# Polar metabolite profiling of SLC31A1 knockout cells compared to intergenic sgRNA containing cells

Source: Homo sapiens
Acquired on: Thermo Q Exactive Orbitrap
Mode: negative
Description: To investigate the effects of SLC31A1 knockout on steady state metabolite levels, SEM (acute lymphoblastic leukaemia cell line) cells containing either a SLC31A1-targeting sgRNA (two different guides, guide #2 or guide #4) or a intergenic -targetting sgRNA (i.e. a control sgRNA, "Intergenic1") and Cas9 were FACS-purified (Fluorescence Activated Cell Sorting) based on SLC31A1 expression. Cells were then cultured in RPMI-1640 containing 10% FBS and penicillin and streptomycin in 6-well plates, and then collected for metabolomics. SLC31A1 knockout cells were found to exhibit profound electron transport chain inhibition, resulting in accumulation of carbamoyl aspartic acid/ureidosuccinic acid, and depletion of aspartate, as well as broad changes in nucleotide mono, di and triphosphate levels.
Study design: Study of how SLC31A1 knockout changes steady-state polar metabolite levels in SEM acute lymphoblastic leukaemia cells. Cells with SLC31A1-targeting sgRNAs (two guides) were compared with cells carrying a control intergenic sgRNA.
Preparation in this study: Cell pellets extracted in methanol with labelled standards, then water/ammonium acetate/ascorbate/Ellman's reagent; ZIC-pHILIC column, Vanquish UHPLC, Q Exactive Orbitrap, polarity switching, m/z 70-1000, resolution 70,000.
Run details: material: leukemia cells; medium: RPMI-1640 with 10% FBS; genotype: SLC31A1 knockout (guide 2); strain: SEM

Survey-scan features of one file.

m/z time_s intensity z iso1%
261.062 559 1.1e6 1 12
313.113 559 3.9e5 - -
345.996 559 3.6e5 - -
294.055 559 2.2e5 - -
129.056 559 1.3e5 - -
333.092 559 1.0e5 - -
299.041 559 9.8e4 - -
164.984 559 9.5e4 - -
319.028 559 8.4e4 - -
119.035 560 8.0e5 - -
171.030 560 4.2e5 - -
292.058 560 3.1e5 - -
130.999 560 2.5e5 - -
153.991 560 2.2e5 - -
372.971 560 2.1e5 - -
125.007 560 1.8e5 - -
475.002 560 1.6e5 - -
121.041 560 1.5e5 - -
391.069 560 1.3e5 - -
335.096 560 1.2e5 - -
109.041 560 1.2e5 - -
165.020 561 6.3e5 - -
219.051 561 4.1e5 - -
154.003 561 2.3e5 - -
424.969 561 2.2e5 - -
72.993 561 1.9e5 - -
312.037 561 1.8e5 - -
322.981 561 1.7e5 - -
787.122 561 1.6e5 - -
278.060 561 1.0e5 - -
134.018 561 9.5e4 - -
193.024 561 9.0e4 - -
125.036 561 8.9e4 - -
218.067 562 1.5e6 1 9
349.078 562 8.3e5 1 21
96.977 562 5.1e5 - -
153.019 562 3.5e5 - -
198.060 562 3.1e5 - -
309.083 562 1.7e5 - -
390.981 562 1.7e5 - -
397.025 562 1.5e5 - -
400.035 562 1.2e5 - -
197.970 562 1.1e5 - -
456.086 563 7.6e5 1 16
141.019 563 2.9e5 - -
123.009 563 2.4e5 - -
345.083 563 2.0e5 - -
478.069 563 1.6e5 - -
214.049 563 1.6e5 - -
375.950 563 1.4e5 - -
286.978 563 9.4e4 - -
418.001 563 8.5e4 - -
289.057 565 9.0e5 - -
271.004 565 8.4e5 - -
189.040 565 3.9e5 - -
319.067 565 3.3e5 - -
157.014 565 3.1e5 - -
207.051 565 2.8e5 - -
184.025 565 1.1e5 - -
401.946 565 1.0e5 - -
410.960 565 8.8e4 - -
197.977 566 6.5e5 - -
341.052 566 1.9e5 - -
297.973 566 1.7e5 - -
278.043 566 1.6e5 - -
355.052 566 1.4e5 - -
197.959 566 1.4e5 - -
200.998 566 8.5e4 - -
76.970 567 1.4e6 - -
95.980 567 6.6e5 - -
215.020 567 5.8e5 - -
108.004 567 3.6e5 - -
164.028 567 3.2e5 - -
322.057 567 3.2e5 - -
113.036 567 3.0e5 - -
153.990 567 2.5e5 - -
323.043 567 2.1e5 - -
211.025 567 1.8e5 - -
459.090 567 1.3e5 - -
329.073 567 1.1e5 - -
294.179 567 1.1e5 - -
124.003 567 1.0e5 - -
327.057 567 1.0e5 - -
79.957 567 1.0e5 - -
146.018 567 9.8e4 - -
253.056 568 4.9e5 - -
317.052 568 2.2e5 - -
344.975 568 2.2e5 - -
363.038 568 1.7e5 - -
394.944 568 1.7e5 - -
497.095 568 1.6e5 - -
222.043 568 1.3e5 - -
336.990 568 1.2e5 - -
293.032 568 1.1e5 - -
94.977 568 1.1e5 - -
277.037 568 1.0e5 - -
239.140 568 9.5e4 - -
414.967 568 9.1e4 - -
236.105 568 8.8e4 - -
304.036 568 8.4e4 - -
505.012 569 4.1e5 - -
389.073 569 1.7e5 - -
332.976 569 1.6e5 - -
682.133 569 1.3e5 - -
295.067 569 1.3e5 - -
465.070 569 8.4e4 - -
379.088 570 5.6e5 1 16
213.040 570 4.0e5 - -
427.036 570 3.5e5 1 20
153.028 570 1.3e5 - -
315.036 570 9.8e4 - -
275.021 570 9.7e4 - -
504.016 570 9.6e4 - -
426.039 570 8.8e4 - -
74.994 570 8.7e4 - -
193.035 571 5.2e5 - -
314.965 571 3.4e5 - -
200.056 571 2.3e5 - -
387.057 571 1.8e5 - -
373.078 571 9.1e4 - -
161.046 573 1.3e6 1 8
261.073 573 1.2e6 1 12
187.025 573 1.0e6 1 8
186.005 573 4.8e5 - -
114.020 573 3.4e5 - -
169.014 573 3.3e5 - -
231.062 573 3.2e5 - -
144.067 573 2.0e5 - -
301.057 573 1.8e5 - -
336.899 573 1.3e5 - -
506.015 573 9.5e4 - -
124.994 573 8.6e4 - -
297.025 573 8.4e4 - -
229.035 574 5.6e5 1 12
236.988 574 3.6e5 - -
226.036 574 2.5e5 - -
170.046 574 1.6e5 - -
151.025 574 1.5e5 - -
235.170 574 1.4e5 - -
208.935 574 1.3e5 - -
134.018 574 1.1e5 - -
258.921 575 2.1e5 - -
366.988 575 1.2e5 - -
275.964 575 8.6e4 - -
172.958 577 8.5e5 - -
232.925 577 2.2e5 - -
243.062 577 1.6e5 - -
194.906 577 1.4e5 - -
291.072 577 1.3e5 - -
235.992 577 1.1e5 - -
71.014 578 6.1e5 - -
371.062 578 4.9e5 1 19
154.947 578 4.1e5 - -
307.031 578 1.6e5 - -
256.236 578 1.0e5 - -
173.958 578 9.3e4 - -
197.977 580 7.9e5 - -
251.041 580 5.1e5 - -
108.004 580 4.1e5 - -
175.025 580 2.6e5 - -
185.009 580 1.9e5 - -
198.040 580 1.8e5 - -
375.057 580 1.8e5 - -
219.968 580 1.6e5 - -
153.946 580 1.6e5 - -
197.914 581 3.6e5 - -
233.030 581 2.4e5 - -
229.047 581 1.7e5 - -
442.962 581 1.7e5 - -
197.979 582 7.6e5 - -
177.040 582 3.5e5 - -
563.985 582 2.5e5 1 28
309.019 582 1.6e5 - -
625.951 582 1.5e5 - -
461.903 582 1.2e5 - -
258.026 582 1.1e5 - -
403.942 582 1.1e5 - -
396.998 582 1.0e5 - -
185.969 582 9.2e4 - -
116.928 582 8.7e4 - -
219.051 583 1.1e6 1 11
151.994 583 5.5e5 - -
198.062 583 3.2e5 - -
185.987 583 2.9e5 - -
209.030 583 2.7e5 - -
444.965 583 1.3e5 - -
535.026 583 1.2e5 - -
239.020 583 9.6e4 - -
351.094 584 3.6e5 - -
344.976 584 2.5e5 - -
83.014 584 1.9e5 - -
266.998 584 1.5e5 - -
226.018 584 1.0e5 - -
321.001 584 8.9e4 - -
427.940 584 8.8e4 - -
257.030 585 5.7e5 1 13
273.025 585 5.4e5 - -
74.025 585 4.9e5 - -
336.062 585 2.1e5 - -
259.057 585 1.4e5 - -
304.036 585 1.1e5 - -
202.997 585 1.0e5 - -
313.969 585 1.0e5 - -
143.035 585 1.0e5 - -
77.028 585 1.0e5 - -
362.041 585 9.1e4 - -
332.060 585 8.4e4 - -
197.979 587 8.6e5 - -
337.058 587 7.7e5 - -
305.032 587 3.8e5 - -
363.037 587 3.7e5 - -
405.067 587 1.6e5 - -
381.048 587 1.5e5 - -
198.065 587 1.1e5 - -
320.011 587 1.0e5 - -
383.063 587 9.2e4 - -
110.025 587 8.5e4 - -
104.035 588 5.9e5 - -
335.043 588 5.6e5 - -
323.042 588 2.1e5 - -
333.083 588 2.1e5 - -
309.046 588 2.0e5 - -
351.038 588 1.7e5 - -
134.048 588 1.5e5 - -
333.028 588 1.4e5 - -
273.061 588 1.4e5 - -
381.104 588 1.2e5 - -
373.041 588 1.0e5 - -
311.041 588 9.4e4 - -
290.052 589 4.7e5 1 14
108.042 589 3.5e5 - -
369.047 589 3.3e5 - -
145.998 589 3.1e5 - -
292.067 589 2.5e5 - -
153.992 589 2.2e5 - -
159.041 589 1.9e5 - -
321.047 589 1.8e5 - -
262.057 589 1.8e5 - -
365.073 589 1.4e5 - -
363.057 589 1.1e5 - -
212.057 589 1.1e5 - -
276.073 589 9.8e4 - -
248.077 589 9.4e4 - -
350.081 589 8.9e4 - -
401.073 589 8.8e4 - -
78.959 590 7.2e5 - -
168.028 590 6.8e5 - -
305.051 590 6.0e5 - -
377.073 590 5.0e5 1 17
154.027 590 4.2e5 - -
147.043 590 3.0e5 - -
299.041 590 1.7e5 - -
228.051 590 1.6e5 - -
176.035 590 1.6e5 - -
334.048 590 1.4e5 - -
293.099 590 1.2e5 - -
101.061 590 1.2e5 - -
129.032 590 1.1e5 - -
306.064 590 9.2e4 - -
498.133 590 9.1e4 - -
232.082 590 8.9e4 - -
184.002 590 8.8e4 - -
329.112 591 5.7e5 1 16
134.049 591 4.8e5 - -
122.985 591 3.7e5 - -
197.910 591 3.0e5 - -
681.218 591 2.2e5 - -
659.233 591 2.1e5 - -
315.069 591 2.0e5 - -
337.041 591 1.6e5 - -
95.962 591 1.5e5 - -
695.248 591 1.4e5 - -
308.079 591 1.2e5 - -
334.059 591 1.1e5 - -
842.304 591 1.1e5 - -
476.165 591 1.0e5 - -
138.002 591 9.5e4 - -
151.056 591 9.0e4 - -
198.015 591 8.8e4 - -
114.020 592 4.5e5 - -
168.043 592 2.5e5 - -
186.026 592 1.6e5 - -
297.912 592 1.0e5 - -
111.045 592 9.9e4 - -
136.040 592 9.3e4 - -
275.041 593 8.9e5 1 12
181.014 593 3.1e5 - -
146.000 593 2.4e5 - -
137.024 593 2.0e5 - -
139.004 593 1.6e5 - -
146.095 593 1.5e5 - -
175.038 593 1.3e5 - -
184.025 593 1.1e5 - -
218.067 595 5.1e5 - -
193.014 595 4.1e5 - -
246.062 595 3.6e5 - -
279.036 595 3.5e5 - -
88.040 595 2.8e5 - -
207.051 595 2.8e5 - -
149.024 595 2.6e5 - -
156.030 595 2.4e5 - -
112.040 595 1.7e5 - -
102.020 595 1.6e5 - -
201.052 595 1.4e5 - -
124.994 595 9.8e4 - -
134.046 596 3.9e5 - -
159.030 596 2.1e5 - -
152.035 596 1.6e5 - -
98.025 596 1.5e5 - -
139.040 596 1.4e5 - -
186.041 596 1.3e5 - -
300.049 596 1.3e5 - -
417.068 596 1.2e5 - -
337.078 596 1.1e5 - -
160.025 597 1.1e6 - -
333.046 597 6.8e5 - -
108.004 597 4.1e5 - -
183.030 597 2.7e5 - -
361.078 597 2.1e5 - -
153.946 597 1.4e5 - -
708.106 597 1.0e5 - -
285.025 597 9.8e4 - -
162.041 598 2.8e5 - -
359.062 598 1.6e5 - -
109.029 598 1.5e5 - -
243.051 598 1.5e5 - -
351.057 598 9.0e4 - -
194.046 599 4.1e5 - -
335.062 599 3.0e5 - -
144.006 599 2.2e5 - -
255.015 599 1.9e5 - -
153.986 599 8.8e4 - -
132.030 600 1.4e6 - -
201.040 600 6.4e5 - -
199.025 600 4.1e5 - -
525.037 600 4.1e5 1 25
686.125 600 3.3e5 1 27
203.020 600 2.8e5 - -
481.039 600 2.6e5 - -
339.960 600 1.6e5 - -
363.093 600 8.9e4 - -
154.002 602 2.6e5 - -
202.036 602 1.7e5 - -
215.056 602 1.0e5 - -
307.065 603 6.2e5 - -
153.990 603 3.1e5 - -
283.067 603 2.2e5 - -
461.074 603 2.0e5 - -
435.078 603 1.2e5 - -
154.006 603 1.1e5 - -
345.047 603 1.1e5 - -
333.027 603 1.1e5 - -
293.997 603 9.2e4 - -
96.009 603 8.8e4 - -
248.984 604 4.2e5 - -
212.963 604 3.6e5 - -
371.019 604 2.0e5 - -
287.041 604 2.0e5 - -
431.047 604 1.1e5 - -
354.073 604 1.0e5 - -
481.540 604 9.6e4 - -
196.025 604 8.9e4 - -
362.042 604 8.4e4 - -
386.979 605 6.7e5 1 11
675.073 605 6.0e5 1 28
78.959 605 4.0e5 - -
341.009 605 2.1e5 - -
192.989 605 1.8e5 - -
272.041 605 1.7e5 - -
118.999 605 1.7e5 - -
402.987 605 1.6e5 - -
209.009 605 1.4e5 - -
697.054 605 1.4e5 - -
678.076 605 1.4e5 - -
374.053 605 1.3e5 - -
385.016 605 1.3e5 - -
393.068 605 1.3e5 - -
477.069 605 1.2e5 - -
448.996 605 1.1e5 - -
466.002 605 9.5e4 - -
367.974 605 9.2e4 - -
197.010 605 8.5e4 - -
370.001 605 8.3e4 - -
343.020 606 8.8e5 - -
212.020 606 7.6e5 1 9
566.980 606 7.2e5 1 21
391.033 606 4.5e5 - -
365.053 606 4.4e5 - -
154.003 606 2.6e5 - -
425.003 606 1.9e5 - -
365.002 606 1.4e5 - -
385.996 606 1.1e5 - -
392.092 606 1.1e5 - -
425.094 606 1.1e5 - -
422.004 606 9.4e4 - -
447.991 606 9.2e4 - -
390.036 606 8.8e4 - -
930.090 606 8.5e4 - -
221.030 607 8.4e5 - -
326.961 607 2.7e5 - -
